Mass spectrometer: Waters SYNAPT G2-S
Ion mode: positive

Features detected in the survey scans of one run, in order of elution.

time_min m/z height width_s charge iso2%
1.79 188.0701 5.1e4 25 1 1
1.79 146.0598 2.6e4 28 - -
1.79 144.0805 8.7e3 25 1 -
1.79 151.9223 3.0e3 308 - -
1.79 156.0951 2.8e3 13 - -
1.85 153.0403 1.1e4 16 - -
1.85 173.0784 4.6e3 25 - -
1.85 136.0138 2.9e3 13 - -
1.93 120.0809 6.0e5 15 1 -
1.93 290.1590 7.0e4 15 - -
1.93 103.0543 6.5e4 12 - -
1.93 166.0861 4.1e4 15 - -
1.99 136.0618 3.8e4 17 - -
1.99 240.1013 7.1e3 12 - -
1.99 155.0021 4.0e3 25 - -
1.99 245.0980 3.3e3 20 - -
2.04 261.1276 7.3e4 12 - -
2.04 217.1041 1.3e4 15 - -
2.04 202.1070 7.2e3 12 - -
2.04 116.0707 4.1e3 24 - -
2.04 229.1540 3.7e3 12 - -
2.04 156.0954 2.8e3 12 - -
2.04 136.9307 2.7e3 20 - -
2.13 188.0704 3.5e5 12 - -
2.13 146.0599 1.6e5 17 - -
2.13 144.0805 5.6e4 17 - -
2.13 118.0650 4.9e4 20 - -
2.13 133.0760 2.7e4 12 - -
2.13 291.1617 1.2e4 13 - -
2.13 276.1568 1.2e4 17 - -
2.13 159.0914 1.1e4 29 - -
2.13 321.1505 1.1e4 12 - -
2.13 130.0651 4.6e3 32 - -
2.13 160.0754 4.1e3 20 - -
2.13 227.0792 3.8e3 20 - -
2.13 157.0837 3.6e3 17 - -
2.13 303.1409 2.7e3 32 - -
2.18 305.1560 2.4e5 17 - -
2.18 195.0356 4.1e4 13 - -
2.18 338.0845 1.5e4 13 - -
2.18 132.1017 1.3e4 25 - -
2.18 193.1381 4.4e3 17 - -
2.18 263.1379 3.6e3 17 - -
2.27 349.1820 2.6e5 12 - -
2.27 301.1180 6.4e4 12 - -
2.27 316.2105 1.6e4 24 - -
2.27 327.1999 1.4e4 12 - -
2.27 275.1456 5.7e3 17 - -
2.27 133.0857 5.0e3 12 - -
2.27 187.0956 3.6e3 12 - -
2.27 177.1114 3.5e3 22 - -
2.41 407.1863 6.9e3 12 - -
2.41 432.2934 3.2e3 15 - -
2.46 437.2331 1.3e5 17 1 -
2.46 179.0634 2.1e4 12 - -
2.46 415.2512 1.1e4 17 - -
2.46 215.1248 6.6e3 12 - -
2.46 432.2770 4.9e3 20 - -
2.46 234.1485 2.8e3 25 - -
2.60 481.2592 2.1e5 12 1 -
2.60 459.2774 1.8e4 12 - -
2.66 495.2375 4.0e3 17 - -
2.66 333.1871 3.2e3 12 - -
2.80 525.2852 1.7e5 17 - -
2.80 225.1091 3.8e3 33 - -
2.94 569.3119 1.5e5 17 - -
2.94 296.1512 2.3e4 17 - -
3.00 316.2110 7.2e3 12 - -
3.08 250.1540 7.1e3 13 - -
3.08 583.2926 3.8e3 12 - -
3.21 613.3379 1.7e5 12 1 6
3.21 318.1643 1.3e5 12 2 -
3.21 481.2603 3.0e3 17 - -
3.41 363.2143 4.2e3 12 - -
3.47 340.1768 9.6e4 20 2 -
3.47 657.3632 5.4e4 12 1 -
3.47 239.0886 4.7e3 25 - -
3.47 348.1606 4.6e3 12 - -
3.47 337.1687 3.0e3 20 - -
3.60 273.1668 3.6e3 23 1 -
3.68 165.0478 7.5e3 13 - -
3.82 362.1895 1.6e5 12 2 -
3.82 701.3887 5.1e4 12 1 -
3.82 370.1735 8.5e3 12 2 -
3.82 525.2852 4.1e3 12 - -
3.82 569.3118 4.0e3 20 - -
3.82 133.0859 2.9e3 12 - -
3.82 481.2599 2.7e3 12 - -
4.21 384.2023 8.4e4 13 2 -
4.21 745.4146 1.6e4 13 - -
4.21 185.1149 5.5e3 16 - -
4.21 392.1865 4.5e3 13 - -
4.35 179.0640 3.6e3 12 - -
4.49 113.9637 8.6e3 312 - -
4.54 193.1202 3.6e3 13 - -
4.68 406.2155 7.9e4 16 2 -
4.68 789.4415 1.1e4 12 - -
4.68 395.2244 9.8e3 12 - -
4.76 190.9329 8.0e3 283 - -
4.76 218.9277 2.7e3 250 - -
4.82 268.9097 6.7e3 231 - -
5.01 195.9118 8.1e3 250 - -
5.15 229.1407 7.8e3 16 - -
5.15 208.9434 3.4e3 234 1 -
5.28 417.2371 1.2e4 16 - -
5.28 833.4676 7.3e3 16 - -
5.34 428.2282 8.5e4 16 2 -
5.34 436.2128 6.8e3 16 - -
5.34 245.8939 3.3e3 218 1 -
5.48 137.9875 8.7e3 271 - -
5.56 167.9171 2.9e3 243 - -
5.70 233.0779 6.0e3 12 - -
5.81 383.1950 2.9e3 33 - -
5.95 466.2600 3.8e4 17 1 -
5.95 524.2636 2.6e4 22 1 -
5.95 448.2496 9.9e3 24 - -
5.95 546.2443 9.2e3 17 - -
6.03 540.2272 1.2e4 17 - -
6.03 555.1918 6.3e3 12 - -
6.09 405.2070 4.7e3 20 2 -
6.23 527.3002 1.5e4 24 - -
6.23 237.1087 6.4e3 16 - -
6.29 496.2698 5.5e4 16 1 -
6.29 554.2716 2.8e4 16 1 -
6.29 570.2378 1.4e4 16 1 -
6.29 576.2535 1.2e4 16 1 -
6.29 585.2020 3.3e3 17 - -
6.38 512.2649 3.9e3 33 - -
6.38 788.5158 3.2e3 25 - -
6.44 804.5478 5.6e3 21 - -
6.44 738.5016 5.1e3 21 1 -
6.44 762.4998 4.1e3 25 1 -
6.44 599.4997 4.0e3 65 1 -
6.44 832.5302 2.8e3 33 - -
6.52 516.2961 6.5e4 14 - -
6.52 740.5176 1.6e4 63 1 -
6.52 756.5493 7.3e3 30 1 -
6.52 780.5481 6.9e3 26 1 -
6.52 447.2700 4.2e3 51 - -
6.58 480.2754 2.2e6 17 1 7
6.58 462.2650 9.7e5 17 1 7
6.58 498.2857 3.7e5 14 1 -
6.58 337.2514 1.3e5 17 1 -
6.58 760.5807 1.3e5 21 1 11
6.58 539.2811 7.2e4 17 1 -
6.58 355.2616 6.9e4 12 - -
6.58 806.5647 5.2e4 21 1 -
6.58 554.2446 4.4e4 21 1 -
6.58 450.2647 4.2e4 26 1 -
6.58 319.2409 3.6e4 12 - -
6.58 126.0219 3.4e4 17 - -
6.58 520.2668 3.4e4 17 1 -
6.58 560.2580 2.2e4 21 1 -
6.58 569.2060 1.7e4 21 - -
6.58 758.5643 1.2e4 25 1 -
6.58 250.6099 1.0e4 17 - -
6.58 128.0619 9.9e3 21 - -
6.58 159.1164 8.7e3 17 - -
6.58 784.5755 8.1e3 25 1 -
6.58 812.3879 7.5e3 26 - -
6.58 832.5791 7.5e3 39 1 -
6.58 165.0695 7.3e3 26 - -
6.58 209.1322 6.5e3 26 - -
6.58 223.1475 6.5e3 21 - -
6.58 199.1473 6.3e3 16 - -
6.58 309.2565 6.1e3 16 - -
6.58 494.2541 5.6e3 25 1 -
6.58 161.1323 5.6e3 12 - -
6.58 501.2873 5.5e3 12 - -
6.58 152.0619 5.0e3 26 - -
6.58 476.2448 4.7e3 30 1 -
6.58 241.1581 4.7e3 16 - -
6.58 213.1628 4.5e3 16 - -
6.58 179.0849 4.5e3 21 - -
6.58 155.0851 4.5e3 16 - -
6.58 153.0693 4.2e3 21 - -
6.58 115.0542 4.2e3 21 - -
6.58 227.1785 4.1e3 12 - -
6.58 129.0692 4.0e3 16 - -
6.58 237.1635 3.5e3 16 - -
6.58 142.0770 3.3e3 21 - -
6.58 175.1114 2.7e3 35 - -
6.67 786.5963 1.3e5 21 1 14
6.67 810.5951 2.7e4 26 1 -
6.67 734.5651 1.6e4 21 1 -
6.67 834.5919 7.0e3 25 - -
6.67 813.6141 5.5e3 16 1 -
6.67 534.2475 5.3e3 16 - -
6.67 325.2513 4.3e3 39 - -
6.67 535.2487 3.7e3 25 - -
6.67 448.2489 3.7e3 26 - -
6.73 496.2702 8.9e5 26 1 -
6.73 536.2621 3.7e5 12 1 -
6.73 478.2597 3.1e5 21 1 -
6.73 514.2804 1.6e5 12 1 -
6.73 460.2492 1.5e5 21 1 -
6.73 335.2357 6.1e4 17 1 -
6.73 353.2461 3.9e4 26 1 -
6.73 411.2482 1.9e4 12 - -
6.73 317.2252 1.7e4 12 - -
